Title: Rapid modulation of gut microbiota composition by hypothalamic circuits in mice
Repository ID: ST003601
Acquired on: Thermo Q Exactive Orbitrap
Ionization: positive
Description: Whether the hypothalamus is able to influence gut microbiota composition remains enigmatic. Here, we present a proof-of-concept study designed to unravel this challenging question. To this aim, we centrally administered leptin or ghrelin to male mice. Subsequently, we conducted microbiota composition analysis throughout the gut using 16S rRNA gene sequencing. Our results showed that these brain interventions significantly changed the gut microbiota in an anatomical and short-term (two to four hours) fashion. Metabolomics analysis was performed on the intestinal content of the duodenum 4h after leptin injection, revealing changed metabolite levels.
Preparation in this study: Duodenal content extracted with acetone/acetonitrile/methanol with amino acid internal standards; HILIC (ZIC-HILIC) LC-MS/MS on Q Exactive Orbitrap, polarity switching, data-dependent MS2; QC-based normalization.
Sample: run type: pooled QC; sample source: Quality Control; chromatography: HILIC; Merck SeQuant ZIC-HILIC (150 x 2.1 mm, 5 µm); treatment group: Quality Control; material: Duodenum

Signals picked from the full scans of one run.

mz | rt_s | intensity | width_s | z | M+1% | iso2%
222.1850 | 244 | 2.1e5 | 26 | 1 | 17 | -
186.2215 | 244 | 2.1e5 | 33 | 1 | 15 | -
526.2639 | 244 | 5.8e4 | 13 | - | - | -
122.0963 | 248 | 8.3e5 | 33 | 1 | 9 | -
519.3364 | 248 | 5.2e5 | 46 | - | - | -
519.3259 | 248 | 3.8e5 | 49 | 1 | 46 | -
60.0446 | 248 | 3.5e5 | 26 | - | - | -
180.1381 | 248 | 3.0e5 | 16 | - | - | -
227.1387 | 248 | 2.0e5 | 20 | - | - | -
142.1590 | 248 | 1.7e5 | 10 | - | - | -
191.1542 | 248 | 1.7e5 | 16 | - | - | -
243.1489 | 248 | 1.2e5 | 10 | - | - | -
165.1385 | 248 | 9.1e4 | 23 | - | - | -
184.1120 | 248 | 8.7e4 | 10 | - | - | -
165.1273 | 248 | 8.6e4 | 10 | - | - | -
601.3186 | 248 | 7.6e4 | 16 | - | - | -
84.0807 | 251 | 1.4e6 | 16 | - | - | -
444.3832 | 251 | 7.9e5 | 16 | 1 | 33 | -
188.2008 | 251 | 5.5e5 | 13 | - | - | -
162.1276 | 251 | 2.2e5 | 13 | - | - | -
240.1955 | 251 | 1.3e5 | 16 | - | - | -
194.1538 | 251 | 1.2e5 | 16 | - | - | -
293.1856 | 251 | 1.1e5 | 13 | - | - | -
204.1494 | 251 | 8.2e4 | 20 | - | - | -
329.1816 | 251 | 7.8e4 | 13 | - | - | -
178.1226 | 251 | 6.8e4 | 36 | - | - | -
534.3568 | 251 | 4.7e4 | 33 | - | - | -
95.0563 | 251 | 4.0e4 | 69 | - | - | -
208.1330 | 251 | 3.9e4 | 26 | - | - | -
139.1230 | 251 | 3.9e4 | 19 | - | - | -
312.1913 | 254 | 8.7e5 | 19 | 1 | 18 | -
414.3361 | 254 | 3.1e5 | 13 | - | - | -
104.0528 | 254 | 1.3e5 | 16 | - | - | -
375.1868 | 254 | 1.3e5 | 16 | - | - | -
496.3262 | 254 | 1.1e5 | 19 | - | - | -
387.1869 | 254 | 1.1e5 | 16 | - | - | -
215.1388 | 254 | 1.0e5 | 65 | - | - | -
247.1286 | 254 | 8.8e4 | 19 | - | - | -
229.1181 | 254 | 8.7e4 | 19 | - | - | -
208.1695 | 254 | 8.3e4 | 13 | - | - | -
326.1090 | 254 | 8.3e4 | 13 | - | - | -
359.1920 | 254 | 5.8e4 | 19 | - | - | -
187.1228 | 254 | 4.4e4 | 33 | - | - | -
301.2481 | 254 | 4.3e4 | 26 | - | - | -
184.1331 | 254 | 4.1e4 | 39 | - | - | -
496.2719 | 257 | 4.5e5 | 19 | 1 | 26 | -
442.3675 | 257 | 2.8e5 | 19 | 1 | 24 | -
226.1434 | 257 | 2.1e5 | 16 | - | - | -
261.1078 | 257 | 1.5e5 | 16 | - | - | -
332.2976 | 257 | 1.1e5 | 13 | - | - | -
230.2475 | 257 | 7.7e4 | 13 | - | - | -
239.1388 | 257 | 7.1e4 | 16 | - | - | -
513.3533 | 257 | 6.7e4 | 19 | - | - | -
440.3510 | 257 | 6.2e4 | 16 | - | - | -
228.2319 | 257 | 4.4e4 | 23 | - | - | -
514.2829 | 261 | 3.1e5 | 19 | 1 | 29 | -
430.3675 | 261 | 2.8e5 | 23 | 1 | 33 | -
174.1024 | 261 | 1.9e5 | 29 | - | - | -
320.1599 | 261 | 1.7e5 | 16 | - | - | -
163.1229 | 261 | 1.5e5 | 13 | - | - | -
781.3790 | 261 | 1.5e5 | 13 | - | - | -
219.0974 | 261 | 1.4e5 | 13 | - | - | -
196.1695 | 261 | 1.3e5 | 19 | - | - | -
767.4000 | 261 | 1.2e5 | 13 | - | - | -
173.1072 | 261 | 1.2e5 | 39 | - | - | -
661.3173 | 261 | 1.0e5 | 23 | 1 | 33 | -
324.2893 | 261 | 1.0e5 | 39 | - | - | -
531.3421 | 261 | 9.6e4 | 13 | - | - | -
531.3511 | 261 | 8.7e4 | 16 | - | - | -
195.1491 | 261 | 6.0e4 | 39 | - | - | -
201.0870 | 261 | 5.5e4 | 13 | - | - | -
177.1386 | 261 | 5.5e4 | 13 | - | - | -
417.2339 | 261 | 5.1e4 | 16 | - | - | -
132.8257 | 261 | 4.0e4 | 13 | - | - | -
160.1695 | 264 | 8.0e5 | 13 | - | - | -
83.0580 | 264 | 5.1e5 | 36 | - | - | -
83.0578 | 264 | 4.6e5 | 62 | - | - | -
150.1275 | 264 | 2.4e5 | 16 | - | - | -
269.1005 | 264 | 1.3e5 | 16 | - | - | -
138.1278 | 264 | 1.3e5 | 23 | - | - | -
373.3499 | 264 | 5.6e4 | 39 | - | - | -
214.1800 | 264 | 4.5e4 | 20 | - | - | -
636.3420 | 267 | 1.2e6 | 13 | 1 | 36 | 14
155.1066 | 267 | 3.3e5 | 13 | - | - | -
312.1296 | 267 | 2.1e5 | 13 | - | - | -
513.2997 | 267 | 1.8e5 | 16 | - | - | -
166.0721 | 267 | 1.6e5 | 13 | - | - | -
121.0397 | 267 | 1.4e5 | 19 | - | - | -
115.1229 | 267 | 9.3e4 | 19 | - | - | -
427.2546 | 267 | 6.2e4 | 13 | - | - | -
478.2610 | 267 | 4.9e4 | 36 | - | - | -
100.0756 | 270 | 1.2e6 | 107 | - | - | -
137.0881 | 270 | 1.2e6 | 13 | - | - | -
650.3212 | 270 | 9.4e5 | 19 | 1 | 34 | -
316.2113 | 270 | 7.3e5 | 19 | 1 | 13 | -
182.1538 | 270 | 6.7e5 | 19 | 1 | 11 | -
446.3987 | 270 | 3.9e5 | 29 | 1 | 36 | -
60.0810 | 270 | 3.8e5 | 108 | - | - | -
404.1417 | 270 | 3.6e5 | 13 | - | - | -
373.2077 | 270 | 3.3e5 | 19 | - | - | -
361.1713 | 270 | 3.0e5 | 19 | - | - | -
634.3260 | 270 | 2.7e5 | 16 | - | - | -
342.2998 | 270 | 2.6e5 | 45 | - | - | -
272.1851 | 270 | 2.3e5 | 19 | - | - | -
190.1336 | 270 | 1.9e5 | 23 | - | - | -
357.2126 | 270 | 1.3e5 | 33 | - | - | -
138.0296 | 270 | 1.1e5 | 16 | - | - | -
200.1069 | 270 | 9.6e4 | 36 | - | - | -
868.4565 | 270 | 9.4e4 | 16 | - | - | -
347.1343 | 270 | 9.2e4 | 23 | - | - | -
345.1764 | 270 | 8.4e4 | 16 | - | - | -
96.0574 | 270 | 7.5e4 | 186 | - | - | -
573.3561 | 270 | 6.8e4 | 23 | - | - | -
140.1067 | 270 | 6.3e4 | 42 | - | - | -
61.0403 | 270 | 5.6e4 | 29 | - | - | -
130.1590 | 274 | 1.7e6 | 16 | - | - | -
154.0720 | 274 | 7.5e5 | 16 | - | - | -
274.0806 | 274 | 6.8e5 | 13 | - | - | -
84.0574 | 274 | 6.4e5 | 32 | - | - | -
272.1600 | 274 | 5.7e5 | 19 | 1 | 13 | -
480.3537 | 274 | 5.2e5 | 13 | - | - | -
110.0348 | 274 | 3.9e5 | 16 | - | - | -
119.0351 | 274 | 3.2e5 | 16 | - | - | -
159.0277 | 274 | 3.0e5 | 16 | - | - | -
136.0377 | 274 | 2.5e5 | 10 | - | - | -
883.5535 | 274 | 2.4e5 | 13 | 1 | 44 | -
290.1339 | 274 | 1.6e5 | 26 | - | - | -
692.3681 | 274 | 1.5e5 | 13 | - | - | -
160.0618 | 274 | 1.4e5 | 13 | - | - | -
300.2892 | 274 | 1.3e5 | 23 | - | - | -
67.0287 | 274 | 1.1e5 | 16 | - | - | -
401.2389 | 274 | 1.1e5 | 26 | - | - | -
135.0661 | 274 | 9.6e4 | 16 | - | - | -
197.0780 | 274 | 9.2e4 | 13 | - | - | -
222.1486 | 274 | 4.9e4 | 157 | - | - | -
71.0604 | 274 | 3.9e4 | 62 | - | - | -
137.0524 | 277 | 1.5e6 | 16 | - | - | -
137.0891 | 277 | 1.0e6 | 16 | - | - | -
652.3370 | 277 | 7.7e5 | 19 | 1 | 33 | 8
885.5701 | 277 | 4.9e5 | 16 | 1 | 55 | -
60.0446 | 277 | 4.3e5 | 55 | - | - | -
137.0044 | 277 | 4.2e5 | 19 | - | - | -
183.0914 | 277 | 3.4e5 | 19 | - | - | -
250.1042 | 277 | 2.1e5 | 19 | - | - | -
792.5749 | 277 | 1.9e5 | 23 | 1 | 48 | -
151.1229 | 277 | 1.4e5 | 26 | - | - | -
388.2534 | 277 | 1.3e5 | 101 | - | - | -
155.0814 | 277 | 1.0e5 | 36 | - | - | -
494.3470 | 277 | 9.5e4 | 13 | - | - | -
231.1700 | 277 | 7.4e4 | 19 | - | - | -
321.2163 | 277 | 7.3e4 | 16 | - | - | -
106.0524 | 277 | 7.2e4 | 114 | - | - | -
258.2059 | 277 | 6.4e4 | 16 | - | - | -
81.0643 | 277 | 6.0e4 | 62 | - | - | -
120.1018 | 277 | 5.5e4 | 42 | - | - | -
107.0603 | 277 | 4.8e4 | 140 | - | - | -
110.0544 | 277 | 4.1e4 | 117 | - | - | -
766.5589 | 280 | 1.1e6 | 19 | 1 | 45 | -
165.0770 | 280 | 1.0e6 | 352 | - | - | -
272.0997 | 280 | 6.2e5 | 13 | 1 | 16 | -
79.0291 | 280 | 5.1e5 | 111 | - | - | -
160.1331 | 280 | 4.2e5 | 19 | - | - | -
130.0497 | 280 | 3.7e5 | 10 | - | - | -
387.2231 | 280 | 3.6e5 | 19 | 1 | 14 | -
764.5438 | 280 | 3.3e5 | 19 | 1 | 50 | -
137.0588 | 280 | 2.0e5 | 19 | - | - | -
300.2012 | 280 | 1.1e5 | 120 | - | - | -
794.5886 | 280 | 1.1e5 | 23 | 1 | 43 | -
428.3515 | 280 | 9.3e4 | 36 | - | - | -
276.1009 | 280 | 7.7e4 | 20 | - | - | -
397.2439 | 280 | 6.8e4 | 13 | - | - | -
749.5290 | 280 | 6.5e4 | 19 | - | - | -
112.0757 | 280 | 5.0e4 | 88 | - | - | -
86.0235 | 280 | 4.8e4 | 203 | - | - | -
73.0841 | 280 | 4.1e4 | 59 | - | - | -
116.0705 | 283 | 1.2e6 | 78 | 1 | 7 | -
104.0705 | 283 | 5.6e5 | 49 | - | - | -
259.2012 | 283 | 3.7e5 | 26 | - | - | -
150.0774 | 283 | 1.6e5 | 26 | - | - | -
131.1623 | 283 | 1.5e5 | 82 | - | - | -
331.0952 | 283 | 1.5e5 | 26 | - | - | -
79.9897 | 283 | 1.3e5 | 59 | - | - | -
513.2663 | 283 | 1.1e5 | 16 | - | - | -
577.5175 | 283 | 8.9e4 | 16 | - | - | -
218.2112 | 283 | 8.4e4 | 13 | - | - | -
82.0526 | 283 | 8.1e4 | 248 | - | - | -
432.2084 | 283 | 7.3e4 | 23 | - | - | -
308.0969 | 283 | 7.0e4 | 20 | - | - | -
360.1648 | 283 | 4.9e4 | 36 | - | - | -
95.0563 | 283 | 4.6e4 | 23 | - | - | -
80.0368 | 283 | 4.5e4 | 46 | - | - | -
177.1385 | 283 | 4.1e4 | 29 | - | - | -
84.0443 | 287 | 1.7e5 | 137 | - | - | -
229.1697 | 287 | 1.3e5 | 13 | - | - | -
267.0971 | 287 | 1.1e5 | 13 | - | - | -
240.1954 | 287 | 5.6e4 | 23 | - | - | -
343.1972 | 287 | 5.1e4 | 42 | - | - | -
130.0498 | 290 | 1.8e6 | 26 | 1 | 6 | -
172.0602 | 290 | 4.7e5 | 20 | - | - | -
340.1247 | 290 | 2.2e5 | 20 | - | - | -
171.0762 | 290 | 1.9e5 | 20 | - | - | -
147.0764 | 290 | 8.8e4 | 20 | - | - | -
273.1228 | 290 | 8.7e4 | 13 | - | - | -
123.0853 | 290 | 8.1e4 | 46 | - | - | -
310.1643 | 293 | 8.2e5 | 20 | 1 | 17 | -
334.1602 | 293 | 1.7e5 | 13 | - | - | -
520.2722 | 293 | 1.0e5 | 20 | - | - | -
145.9854 | 293 | 1.0e5 | 75 | - | - | -
176.1643 | 293 | 8.1e4 | 20 | - | - | -
676.3644 | 293 | 6.6e4 | 16 | - | - | -
211.0688 | 293 | 6.2e4 | 13 | - | - | -
419.2127 | 293 | 5.9e4 | 16 | - | - | -
589.3516 | 293 | 5.8e4 | 20 | - | - | -
474.2549 | 293 | 5.7e4 | 20 | - | - | -
199.1440 | 293 | 4.7e4 | 20 | - | - | -
302.1706 | 293 | 4.7e4 | 20 | - | - | -
190.0839 | 293 | 4.0e4 | 13 | - | - | -
389.1825 | 293 | 3.8e4 | 13 | - | - | -
118.0862 | 297 | 1.6e6 | 128 | - | - | -
116.0705 | 297 | 1.1e6 | 55 | - | - | -
90.0549 | 297 | 1.1e6 | 49 | - | - | -
247.1284 | 297 | 6.4e5 | 16 | - | - | -
220.0999 | 297 | 5.9e5 | 20 | 1 | 11 | -
229.1179 | 297 | 5.7e5 | 16 | - | - | -
108.0681 | 297 | 5.5e5 | 137 | - | - | -
168.0654 | 297 | 4.4e5 | 26 | 1 | 10 | -
88.0756 | 297 | 3.9e5 | 52 | - | - | -
120.0807 | 297 | 3.9e5 | 20 | 1 | 8 | 23
390.3207 | 297 | 3.6e5 | 26 | 1 | 22 | -
432.3830 | 297 | 2.1e5 | 23 | 1 | 29 | -
498.3240 | 297 | 1.7e5 | 29 | 1 | 31 | -
210.0914 | 297 | 1.6e5 | 16 | - | - | -
274.1392 | 297 | 1.4e5 | 16 | - | - | -
124.0757 | 297 | 1.3e5 | 42 | - | - | -
371.2281 | 297 | 1.3e5 | 16 | - | - | -
740.5203 | 297 | 1.3e5 | 20 | 1 | 41 | -
148.0366 | 297 | 1.3e5 | 36 | - | - | -
291.1005 | 297 | 1.2e5 | 16 | - | - | -
229.1544 | 297 | 1.2e5 | 39 | - | - | -
150.0549 | 297 | 1.2e5 | 26 | - | - | -
141.1134 | 297 | 1.2e5 | 42 | - | - | -
132.0113 | 297 | 1.2e5 | 13 | - | - | -
405.1972 | 297 | 1.1e5 | 13 | - | - | -
503.2457 | 297 | 1.1e5 | 20 | - | - | -
430.2291 | 297 | 1.1e5 | 16 | - | - | -
409.2437 | 297 | 1.1e5 | 13 | - | - | -
174.1851 | 297 | 1.0e5 | 13 | - | - | -
170.0810 | 297 | 9.3e4 | 33 | - | - | -
232.1175 | 297 | 8.3e4 | 39 | - | - | -
143.0814 | 297 | 8.1e4 | 29 | - | - | -
450.3931 | 297 | 8.1e4 | 13 | - | - | -
136.1120 | 297 | 7.9e4 | 68 | - | - | -
192.1381 | 297 | 7.1e4 | 33 | - | - | -
150.0467 | 297 | 6.6e4 | 29 | - | - | -
100.0392 | 297 | 6.4e4 | 290 | - | - | -
742.5365 | 297 | 6.2e4 | 26 | - | - | -
132.0768 | 297 | 5.4e4 | 13 | - | - | -
428.2494 | 297 | 5.4e4 | 39 | - | - | -
208.1330 | 297 | 5.3e4 | 39 | - | - | -
102.0371 | 297 | 5.2e4 | 72 | - | - | -
146.0811 | 297 | 4.9e4 | 81 | - | - | -
169.0970 | 297 | 4.7e4 | 23 | - | - | -
151.1116 | 297 | 4.5e4 | 13 | - | - | -
130.0862 | 300 | 1.9e6 | 62 | - | - | -
194.1538 | 300 | 1.5e6 | 13 | 1 | 12 | -
100.0756 | 300 | 1.3e6 | 33 | - | - | -
74.0964 | 300 | 1.0e6 | 215 | - | - | -
484.4357 | 300 | 7.4e5 | 10 | - | - | -
72.0808 | 300 | 5.5e5 | 36 | - | - | -
138.0912 | 300 | 5.4e5 | 20 | 1 | 8 | -
104.0705 | 300 | 5.3e5 | 42 | - | - | -
512.4668 | 300 | 5.2e5 | 13 | - | - | -
214.1799 | 300 | 5.1e5 | 16 | - | - | -
333.2166 | 300 | 2.9e5 | 16 | 1 | 17 | -
208.0636 | 300 | 2.3e5 | 13 | - | - | -
205.0970 | 300 | 1.6e5 | 20 | - | - | -
236.1643 | 300 | 1.4e5 | 20 | - | - | -
62.0603 | 300 | 1.3e5 | 147 | - | - | -
203.1777 | 300 | 1.1e5 | 13 | - | - | -
286.2372 | 300 | 1.1e5 | 13 | - | - | -
300.3256 | 300 | 1.0e5 | 16 | - | - | -
149.0421 | 300 | 1.0e5 | 43 | - | - | -
470.2601 | 300 | 8.6e4 | 13 | - | - | -
225.1232 | 300 | 7.1e4 | 13 | - | - | -
156.1018 | 300 | 6.2e4 | 20 | - | - | -
182.0811 | 300 | 5.6e4 | 23 | - | - | -
438.3567 | 300 | 5.6e4 | 16 | - | - | -
258.1444 | 300 | 5.2e4 | 43 | - | - | -
444.2445 | 300 | 5.0e4 | 26 | - | - | -
95.0565 | 300 | 4.6e4 | 95 | - | - | -
222.1346 | 300 | 4.1e4 | 26 | - | - | -
476.3730 | 303 | 8.6e5 | 13 | - | - | -
176.1180 | 303 | 4.3e5 | 20 | 1 | 9 | -
166.1225 | 303 | 3.8e5 | 16 | - | - | -
293.1127 | 303 | 3.6e5 | 16 | - | - | -
514.2826 | 303 | 3.4e5 | 36 | 1 | 35 | -
316.2113 | 303 | 3.4e5 | 20 | - | - | -
180.1380 | 303 | 2.3e5 | 26 | - | - | -
243.1699 | 303 | 2.2e5 | 16 | - | - | -
448.3747 | 303 | 1.2e5 | 13 | - | - | -
81.0478 | 303 | 1.1e5 | 33 | - | - | -
223.1439 | 303 | 8.0e4 | 16 | - | - | -
558.2222 | 303 | 6.5e4 | 20 | - | - | -
716.5205 | 303 | 5.7e4 | 46 | - | - | -
794.4203 | 303 | 5.6e4 | 13 | - | - | -
161.1071 | 303 | 4.7e4 | 39 | - | - | -
122.0600 | 303 | 4.2e4 | 33 | - | - | -
388.3050 | 303 | 4.0e4 | 46 | - | - | -
245.0764 | 306 | 7.1e5 | 13 | - | - | -
442.3883 | 306 | 7.0e5 | 13 | - | - | -
286.3099 | 306 | 5.7e5 | 26 | 1 | 20 | -
113.0345 | 306 | 4.8e5 | 16 | - | - | -
146.1538 | 306 | 4.8e5 | 20 | - | - | -
440.3723 | 306 | 2.5e5 | 13 | 1 | 30 | -
541.1957 | 306 | 1.6e5 | 20 | - | - | -
450.3578 | 310 | 1.5e6 | 16 | 1 | 28 | -
446.3257 | 310 | 1.1e6 | 13 | - | - | -
185.1072 | 310 | 7.1e5 | 13 | - | - | -
414.3211 | 310 | 7.0e5 | 13 | - | - | -
154.0376 | 310 | 3.8e5 | 13 | - | - | -
139.0613 | 310 | 3.3e5 | 16 | - | - | -
110.0348 | 310 | 3.0e5 | 13 | - | - | -
777.3936 | 310 | 2.0e5 | 20 | 1 | 40 | -
257.1128 | 310 | 2.0e5 | 16 | - | - | -
154.0245 | 310 | 1.4e5 | 13 | - | - | -
190.1072 | 310 | 1.3e5 | 16 | - | - | -
170.0671 | 310 | 9.5e4 | 13 | - | - | -
108.0807 | 310 | 5.3e4 | 69 | - | - | -
176.1134 | 310 | 5.0e4 | 72 | - | - | -
159.1127 | 310 | 3.9e4 | 43 | - | - | -
85.0273 | 313 | 7.5e5 | 20 | - | - | -
412.3414 | 313 | 6.8e5 | 13 | 1 | 29 | -
685.3580 | 313 | 5.9e5 | 16 | 1 | 29 | 7
668.3312 | 313 | 3.0e5 | 16 | 1 | 37 | -
83.0805 | 313 | 2.8e5 | 55 | - | - | -
85.0256 | 313 | 2.6e5 | 16 | - | - | -
60.0794 | 313 | 1.3e5 | 16 | - | - | -
189.0691 | 313 | 8.4e4 | 16 | - | - | -
171.1126 | 313 | 6.5e4 | 23 | - | - | -
174.1489 | 313 | 5.8e4 | 23 | - | - | -
226.1646 | 313 | 5.2e4 | 131 | - | - | -
131.1178 | 313 | 4.3e4 | 193 | - | - | -
460.3767 | 313 | 4.2e4 | 20 | - | - | -
112.0868 | 313 | 3.8e4 | 23 | - | - | -
410.2892 | 316 | 8.7e5 | 13 | 1 | 30 | -
84.0573 | 316 | 7.4e5 | 78 | - | - | -
384.3107 | 316 | 5.7e5 | 13 | - | - | -
420.3101 | 316 | 5.3e5 | 13 | - | - | -
196.1695 | 316 | 4.2e5 | 16 | - | - | -
64.0159 | 316 | 2.2e5 | 68 | - | - | -
201.1134 | 316 | 2.0e5 | 13 | - | - | -
277.1542 | 316 | 1.6e5 | 13 | - | - | -
164.1068 | 316 | 1.5e5 | 20 | - | - | -
410.3259 | 316 | 1.5e5 | 10 | - | - | -
519.1124 | 316 | 1.2e5 | 13 | - | - | -
69.0692 | 316 | 1.2e5 | 13 | - | - | -
210.1235 | 316 | 1.1e5 | 16 | - | - | -
81.0422 | 316 | 1.1e5 | 49 | - | - | -
284.2945 | 316 | 1.0e5 | 16 | - | - | -
432.2797 | 316 | 8.9e4 | 114 | - | - | -
69.0680 | 316 | 8.1e4 | 16 | - | - | -
131.0814 | 316 | 5.5e4 | 26 | - | - | -
68.0496 | 316 | 4.7e4 | 49 | - | - | -
409.3133 | 316 | 4.5e4 | 56 | - | - | -
136.0756 | 316 | 4.3e4 | 42 | - | - | -
170.0923 | 316 | 4.2e4 | 26 | - | - | -
470.3470 | 319 | 1.8e6 | 13 | - | - | -
130.0862 | 319 | 1.5e6 | 36 | - | - | -
392.2788 | 319 | 1.1e6 | 13 | - | - | -
74.0964 | 319 | 1.0e6 | 46 | - | - | -
124.1120 | 319 | 9.5e5 | 10 | 1 | 8 | -
82.0481 | 319 | 6.8e5 | 68 | - | - | -
83.0578 | 319 | 5.7e5 | 52 | - | - | -
79.0291 | 319 | 4.5e5 | 49 | - | - | -
663.3338 | 319 | 2.3e5 | 46 | 1 | 40 | -
434.2030 | 319 | 2.1e5 | 20 | - | - | -
175.0712 | 319 | 1.4e5 | 20 | - | - | -
239.1176 | 319 | 1.4e5 | 13 | - | - | -
272.2944 | 319 | 9.9e4 | 36 | - | - | -
97.0759 | 319 | 6.7e4 | 82 | - | - | -
148.1119 | 319 | 4.8e4 | 16 | - | - | -
162.1487 | 319 | 4.7e4 | 26 | - | - | -
356.2789 | 323 | 1.8e6 | 13 | - | - | -
358.2946 | 323 | 1.7e6 | 13 | 1 | 23 | -
180.1017 | 323 | 1.3e6 | 13 | - | - | -
366.2634 | 323 | 1.1e6 | 13 | 1 | 24 | -
444.3314 | 323 | 9.8e5 | 10 | - | - | -
200.1643 | 323 | 7.7e5 | 29 | - | - | -
390.3208 | 323 | 2.9e5 | 16 | - | - | -
83.0403 | 323 | 2.5e5 | 39 | - | - | -
156.0588 | 323 | 1.5e5 | 20 | - | - | -
149.1073 | 323 | 9.4e4 | 36 | - | - | -
294.2271 | 323 | 8.6e4 | 248 | - | - | -
278.1416 | 323 | 6.9e4 | 13 | - | - | -
203.1178 | 323 | 6.8e4 | 13 | - | - | -
83.0681 | 323 | 6.8e4 | 49 | - | - | -
343.1974 | 323 | 5.8e4 | 20 | - | - | -
195.1490 | 323 | 5.0e4 | 39 | - | - | -
152.0583 | 323 | 4.9e4 | 98 | - | - | -
100.1120 | 323 | 4.7e4 | 39 | - | - | -
